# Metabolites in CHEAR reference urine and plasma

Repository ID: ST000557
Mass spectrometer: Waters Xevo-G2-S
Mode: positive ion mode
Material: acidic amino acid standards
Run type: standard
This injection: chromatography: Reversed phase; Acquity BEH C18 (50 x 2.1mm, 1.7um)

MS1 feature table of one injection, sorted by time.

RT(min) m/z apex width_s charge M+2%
1.51 514.116 4.5e2 8 - -
1.51 1006.609 4.3e2 6 - -
1.51 1191.934 3.5e2 9 - -
1.52 756.701 1.7e3 11 - -
1.52 1172.989 1.3e3 14 3 -
1.52 754.628 1.2e3 10 - -
1.52 1132.278 1.2e3 14 2 -
1.52 1005.939 1.0e3 14 - -
1.52 881.749 9.4e2 5 - -
1.52 878.694 9.2e2 9 - -
1.52 777.166 8.0e2 14 - -
1.52 327.978 8.0e2 25 - -
1.52 1089.327 7.6e2 8 - -
1.52 1023.229 5.2e2 13 - -
1.52 757.137 5.2e2 8 - -
1.52 1097.263 5.2e2 19 - -
1.52 892.195 3.5e2 6 - -
1.54 1173.947 1.6e3 9 - -
1.54 639.647 1.1e3 11 - -
1.54 503.079 1.0e3 14 - -
1.54 891.228 8.6e2 13 - -
1.54 1172.598 8.6e2 8 - -
1.54 1090.583 7.3e2 6 - -
1.54 1016.747 5.3e2 9 2 -
1.54 808.104 4.7e2 5 - -
1.54 756.097 4.5e2 11 - -
1.56 1089.289 1.6e3 12 1 -
1.56 1173.600 1.5e3 14 - -
1.56 879.757 1.5e3 18 - -
1.56 782.146 9.8e2 11 - -
1.56 1131.322 9.7e2 17 2 -
1.56 1089.614 9.6e2 5 3 -
1.56 758.185 8.3e2 5 - -
1.56 253.008 6.8e2 14 - -
1.56 1008.215 4.9e2 16 - -
1.56 1131.844 4.3e2 5 - -
1.56 882.721 3.3e2 10 - -
1.58 279.091 1.6e3 13 - -
1.58 629.643 1.5e3 10 - -
1.58 906.668 1.5e3 17 2 -
1.58 782.176 9.9e2 14 1 -
1.58 1088.921 9.5e2 12 - -
1.58 312.005 8.8e2 42 - -
1.58 752.183 8.6e2 7 - -
1.58 765.714 8.3e2 9 - -
1.58 296.028 7.4e2 9 - -
1.58 1005.572 7.4e2 20 - -
1.58 1005.614 6.8e2 11 - -
1.58 1013.242 6.2e2 23 - -
1.58 585.052 5.5e2 15 - -
1.58 1106.899 5.2e2 18 - -
1.58 556.145 4.2e2 13 - -
1.60 1090.260 1.3e3 6 - -
1.60 128.066 1.1e3 9 - -
1.60 156.081 1.0e3 24 - -
1.60 879.204 9.9e2 15 - -
1.60 1089.986 9.1e2 9 - -
1.60 1174.953 8.9e2 13 - -
1.60 236.048 8.7e2 15 - -
1.60 273.042 7.9e2 11 - -
1.60 1131.247 7.5e2 13 - -
1.60 878.723 7.4e2 6 - -
1.60 640.673 7.0e2 7 - -
1.60 1008.297 5.9e2 11 - -
1.60 767.179 5.9e2 12 - -
1.60 556.032 5.7e2 8 - -
1.60 1007.746 5.5e2 11 - -
1.60 1024.217 4.9e2 12 - -
1.60 140.050 4.0e2 11 - -
1.60 1101.920 3.1e2 6 - -
1.61 1172.943 1.5e3 16 - -
1.61 1133.533 1.4e3 11 - -
1.61 505.138 1.3e3 7 - -
1.61 1032.208 7.6e2 18 - -
1.61 1174.656 7.3e2 8 - -
1.61 773.178 6.4e2 6 - -
1.61 1096.591 6.2e2 17 1 -
1.61 1012.926 5.9e2 13 - -
1.61 582.093 5.3e2 8 - -
1.61 296.044 5.1e2 6 - -
1.61 144.078 4.7e2 9 - -
1.61 1132.333 4.7e2 9 - -
1.61 1106.927 4.5e2 10 - -
1.61 1013.605 4.1e2 5 - -
1.61 764.165 3.7e2 12 - -
1.63 1111.474 1.0e3 7 - -
1.63 579.275 1.0e3 11 - -
1.63 1173.345 7.5e2 6 - -
1.63 1191.270 6.6e2 18 - -
1.63 890.741 6.4e2 6 - -
1.63 153.057 6.2e2 16 - -
1.63 630.673 5.4e2 5 - -
1.63 541.073 5.0e2 18 - -
1.63 1180.650 4.8e2 16 - -
1.63 1181.284 4.6e2 10 - -
1.63 776.129 3.9e2 8 - -
1.65 1131.791 1.5e3 7 - -
1.65 556.189 1.3e3 9 - -
1.65 880.761 1.2e3 9 - -
1.65 1008.278 1.1e3 5 - -
1.65 640.639 1.1e3 19 - -
1.65 907.676 1.1e3 10 - -
1.65 144.082 7.6e2 9 - -
1.65 155.078 7.0e2 12 - -
1.65 126.048 6.4e2 23 - -
1.65 1088.981 5.5e2 6 - -
1.65 782.679 4.5e2 11 - -
1.65 503.062 4.3e2 10 - -
1.65 1090.583 3.7e2 7 - -
1.66 777.188 1.0e3 7 - -
1.66 597.056 9.8e2 7 - -
1.66 1172.618 9.7e2 9 - -
1.66 629.689 7.5e2 10 - -
1.66 906.721 7.2e2 19 - -
1.66 766.680 7.1e2 6 - -
1.66 1107.236 7.1e2 6 - -
1.66 1096.948 6.9e2 16 - -
1.66 655.600 6.0e2 12 - -
1.66 754.035 5.8e2 7 - -
1.66 1006.591 4.8e2 10 - -
1.66 648.657 4.5e2 8 - -
1.66 939.552 3.6e2 7 3 -
1.68 655.625 1.5e3 7 - -
1.68 579.244 1.0e3 7 - -
1.68 766.161 1.0e3 16 - -
1.68 907.700 8.5e2 19 - -
1.68 752.170 8.4e2 13 - -
1.68 404.066 6.8e2 19 - -
1.68 780.140 5.7e2 8 - -
1.68 1180.285 5.3e2 15 3 -
1.68 274.013 5.1e2 13 - -
1.68 1025.242 5.0e2 9 - -
1.68 1190.588 4.9e2 14 - -
1.68 1190.946 4.7e2 17 - -
1.70 115.055 1.6e3 25 - -
1.70 155.067 1.5e3 15 - -
1.70 807.100 1.4e3 9 - -
1.70 1113.562 1.3e3 14 - -
1.70 781.656 1.3e3 11 2 -
1.70 753.172 1.3e3 12 - -
1.70 891.734 9.4e2 12 2 -
1.70 1096.924 8.4e2 16 - -
1.70 600.076 7.2e2 26 - -
1.70 899.714 6.8e2 18 - -
1.70 156.086 6.3e2 22 - -
1.70 1134.498 6.1e2 25 - -
1.70 899.227 6.1e2 12 - -
1.70 1179.622 5.1e2 9 - -
1.70 1016.230 4.8e2 14 - -
1.70 627.649 3.4e2 5 - -
1.72 251.992 1.6e3 14 - -
1.72 891.208 1.4e3 10 - -
1.72 639.639 1.3e3 17 - -
1.72 639.667 1.3e3 9 - -
1.72 898.684 8.5e2 14 2 -
1.72 1032.231 8.1e2 14 - -
1.72 881.195 7.4e2 7 - -
1.72 656.142 6.9e2 12 - -
1.72 774.180 6.5e2 10 - -
1.72 585.039 6.4e2 11 - -
1.72 656.101 6.3e2 10 - -
1.72 599.075 6.0e2 13 - -
1.72 1027.223 5.6e2 8 - -
1.72 1004.763 3.3e2 6 - -
1.74 301.520 1.3e3 7 - -
1.74 525.114 1.1e3 20 - -
1.74 655.099 8.4e2 11 - -
1.74 778.175 7.8e2 17 - -
1.74 557.209 7.8e2 18 - -
1.74 1023.876 7.5e2 14 - -
1.74 559.080 6.4e2 7 - -
1.74 585.050 6.3e2 23 - -
1.74 292.020 5.3e2 10 - -
1.74 1044.223 5.2e2 10 - -
1.74 575.042 4.6e2 12 - -
1.74 1016.262 4.2e2 10 2 -
1.75 640.149 1.6e3 7 - -
1.75 145.065 1.3e3 21 - -
1.75 648.150 1.2e3 16 - -
1.75 656.118 1.2e3 12 2 -
1.75 898.701 9.6e2 11 2 -
1.75 907.663 8.7e2 17 - -
1.75 891.696 8.2e2 12 - -
1.75 783.140 8.0e2 7 - -
1.75 792.172 7.8e2 15 - -
1.75 754.071 7.2e2 7 - -
1.75 784.652 6.6e2 10 2 -
1.75 929.213 6.5e2 17 - -
1.75 793.127 6.0e2 15 - -
1.75 170.094 5.9e2 12 - -
1.75 1111.459 5.4e2 9 - -
1.75 171.098 5.3e2 12 - -
1.75 1032.735 4.4e2 19 - -
1.75 1141.774 4.2e2 8 - -
1.75 167.019 3.5e2 6 - -
1.77 906.161 1.6e3 12 2 -
1.77 906.198 1.6e3 11 1 50
1.77 655.126 1.5e3 11 - -
1.77 640.161 1.4e3 13 2 -
1.77 777.157 1.3e3 13 - -
1.77 505.129 1.3e3 4 - -
1.77 780.648 1.1e3 7 - -
1.77 765.146 1.0e3 8 - -
1.77 1058.153 1.0e3 14 1 45
1.77 907.215 9.1e2 7 - -
1.77 1043.188 8.9e2 9 - -
1.77 765.659 8.4e2 13 - -
1.77 781.183 8.1e2 12 2 -
1.77 830.105 7.6e2 16 - -
1.77 773.680 6.4e2 9 - -
1.77 900.195 5.8e2 9 - -
1.77 917.664 5.5e2 11 2 -
1.77 783.171 5.2e2 8 - -
1.77 908.679 3.8e2 12 - -
1.77 910.183 3.4e2 8 - -
1.79 504.125 1.5e3 4 - -
1.79 598.061 1.4e3 14 1 -
1.79 783.155 9.7e2 16 - -
1.79 1134.552 9.2e2 9 - -
1.79 582.114 9.0e2 13 - -
1.79 1113.602 8.1e2 24 - -
1.79 792.115 7.2e2 5 - -
1.79 765.719 6.8e2 6 - -
1.79 575.072 6.7e2 10 - -
1.79 829.108 6.5e2 9 - -
1.79 276.055 6.1e2 14 - -
1.79 1051.178 4.6e2 13 - -
1.79 547.097 4.0e2 5 - -
1.80 776.200 1.3e3 15 - -
1.80 574.057 1.2e3 16 - -
1.80 251.981 1.1e3 17 - -
1.80 781.130 1.1e3 16 2 -
1.80 808.095 9.4e2 12 - -
1.80 1027.240 8.6e2 11 - -
1.80 183.018 6.9e2 12 - -
1.80 776.682 6.0e2 12 - -
1.80 515.121 5.5e2 5 - -
1.80 658.624 4.9e2 12 - -
1.82 792.140 1.2e3 14 1 38
1.82 522.105 1.2e3 12 1 -
1.82 574.047 1.0e3 17 - -
1.82 404.053 9.8e2 13 2 -
1.82 502.102 8.5e2 7 - -
1.82 194.526 8.3e2 16 - -
1.82 778.158 7.3e2 14 - -
1.82 776.661 6.9e2 17 - -
1.82 167.071 6.7e2 10 - -
1.82 831.104 6.3e2 7 - -
1.82 236.989 6.3e2 4 - -
1.82 639.672 6.1e2 5 - -
1.82 800.111 5.9e2 4 - -
1.82 649.147 5.2e2 4 - -
1.82 599.092 5.0e2 8 - -
1.82 793.138 4.8e2 9 - -
1.82 582.123 4.8e2 13 - -
1.84 259.033 1.6e3 18 - -
1.84 556.048 1.2e3 16 - -
1.84 647.652 1.1e3 12 - -
1.84 575.057 1.1e3 12 - -
1.84 574.040 1.0e3 12 - -
1.84 167.010 8.0e2 7 - -
1.84 598.094 7.3e2 29 - -
1.84 773.653 6.4e2 10 - -
1.84 666.115 5.7e2 7 2 -
1.86 582.094 1.4e3 12 - -
1.86 529.582 1.1e3 8 2 -
1.86 396.577 8.1e2 14 - -
1.86 808.126 7.7e2 7 - -
1.86 236.032 7.5e2 15 - -
1.86 666.597 7.3e2 4 2 -
1.86 814.131 6.3e2 13 - -
1.86 597.096 4.8e2 14 - -
1.86 1135.535 4.6e2 12 - -
1.86 541.101 4.5e2 15 - -
1.86 195.021 4.0e2 12 - -
1.88 273.036 1.6e3 8 - -
1.88 530.082 6.6e2 13 - -
1.88 830.065 3.5e2 8 - -
1.89 275.055 1.6e3 5 - -
1.89 525.106 1.2e3 21 - -
1.89 271.054 8.9e2 12 - -
1.89 569.074 8.5e2 13 - -
1.89 829.079 6.2e2 18 - -
1.89 327.977 6.1e2 7 - -
1.89 792.126 5.6e2 6 - -
1.89 279.073 5.2e2 10 - -
1.89 829.121 4.2e2 11 - -
1.89 666.103 3.9e2 9 - -
1.91 186.538 9.6e2 12 - -
1.91 311.998 7.5e2 8 - -
1.91 755.209 6.9e2 5 - -
1.91 598.053 5.1e2 5 - -
1.91 843.072 3.7e2 15 - -
1.91 523.087 3.6e2 5 - -
1.91 798.174 3.4e2 10 - -
1.91 601.099 3.4e2 21 - -
1.93 255.013 1.7e3 12 - -
1.93 597.075 8.2e2 17 - -
1.93 255.067 7.9e2 7 - -
1.93 171.106 6.6e2 8 - -
1.93 195.525 6.2e2 25 - -
1.93 396.994 4.2e2 14 - -
1.93 130.966 3.9e2 8 - -
1.93 1133.597 3.4e2 7 - -
1.94 186.955 1.4e3 11 - -
1.94 1134.538 8.4e2 23 - -
1.94 372.076 8.2e2 10 - -
1.94 184.018 6.0e2 6 - -
1.94 601.019 5.2e2 14 - -
1.94 569.062 4.9e2 11 - -
1.94 128.065 4.9e2 10 - -
1.94 196.521 4.8e2 7 - -
1.94 292.022 4.8e2 11 - -
1.94 600.238 3.3e2 9 - -
1.96 557.217 1.5e3 9 - -
1.96 579.240 1.4e3 8 - -
1.96 501.100 1.2e3 9 - -
1.96 167.013 1.1e3 12 - -
1.96 280.043 7.3e2 23 - -
1.96 251.988 6.2e2 8 - -
1.96 604.085 4.7e2 15 - -
1.96 184.987 3.9e2 8 - -
1.96 529.600 3.9e2 7 - -
1.98 1133.507 1.2e3 29 1 -
1.98 503.136 7.1e2 6 - -
1.98 1133.567 7.0e2 11 - -
1.98 102.035 6.2e2 12 - -
1.98 257.009 6.0e2 8 - -
1.98 580.267 4.9e2 12 - -
1.98 156.077 4.9e2 7 - -
1.98 556.350 4.9e2 11 - -
1.98 336.023 4.8e2 17 - -
1.98 194.530 4.6e2 8 - -
1.98 377.043 3.6e2 9 - -
2.00 1112.606 8.7e2 10 - -
2.00 559.073 6.8e2 9 - -
2.00 237.007 6.3e2 11 - -
2.00 388.040 5.1e2 5 - -
2.00 168.077 5.1e2 14 - -
2.00 236.937 3.8e2 8 - -
2.00 297.039 3.7e2 11 - -
2.00 291.024 3.4e2 6 - -
2.02 104.107 4.6e2 33 - -
2.02 598.066 4.1e2 11 - -
2.02 1114.559 3.8e2 11 - -
2.02 377.049 3.5e2 7 - -
2.02 575.244 3.5e2 20 - -
2.02 137.970 2.5e2 7 - -
2.03 186.541 7.3e2 11 - -
2.03 547.100 5.7e2 10 - -
2.03 390.088 4.2e2 10 - -
2.03 271.010 4.0e2 18 - -
2.03 254.980 3.4e2 12 - -
2.03 99.517 2.0e2 10 - -
2.05 1113.590 1.1e3 7 1 -
2.05 556.158 7.6e2 12 - -
2.05 184.035 6.9e2 8 - -
2.05 297.617 6.5e2 13 - -
2.05 275.064 5.6e2 6 - -
2.05 575.251 5.5e2 9 - -
2.05 569.087 5.3e2 11 - -
2.05 174.953 4.5e2 10 - -
2.05 829.065 3.9e2 10 - -
2.05 276.044 3.1e2 18 - -
2.05 297.044 2.8e2 20 - -
2.05 1149.521 2.5e2 10 - -
2.07 301.535 8.5e2 6 - -
2.07 390.045 6.4e2 20 - -
2.07 146.061 5.7e2 25 - -
2.07 90.525 3.2e2 6 - -
2.07 599.077 3.0e2 14 - -
2.07 275.031 2.2e2 9 - -
2.08 157.087 1.1e3 28 - -
2.08 391.074 5.9e2 10 - -
2.08 579.291 5.3e2 10 - -
2.08 303.884 4.1e2 26 - -
2.08 585.064 3.7e2 9 - -
2.10 270.008 1.5e3 8 - -
2.10 273.035 1.4e3 9 - -
2.10 1134.485 7.1e2 8 - -
2.10 251.981 6.9e2 11 - -
2.10 159.965 4.2e2 6 - -
2.10 1149.498 3.4e2 8 - -
2.10 388.035 3.2e2 17 - -
2.12 141.962 1.0e3 15 - -
2.12 312.004 7.5e2 15 - -
2.12 1112.620 7.2e2 3 - -
2.12 1112.421 5.1e2 10 - -
2.12 594.214 4.7e2 8 - -
2.12 278.520 4.3e2 11 - -
2.12 125.968 3.0e2 8 - -
2.12 547.105 2.8e2 21 - -
2.12 397.171 2.4e2 11 - -
2.12 836.118 2.2e2 9 - -
2.12 269.028 1.8e2 5 - -
2.14 172.111 1.5e3 22 - -
2.14 182.983 1.0e3 8 - -
2.14 251.052 8.1e2 7 - -
2.14 175.027 5.9e2 9 - -
2.14 386.961 4.2e2 7 - -
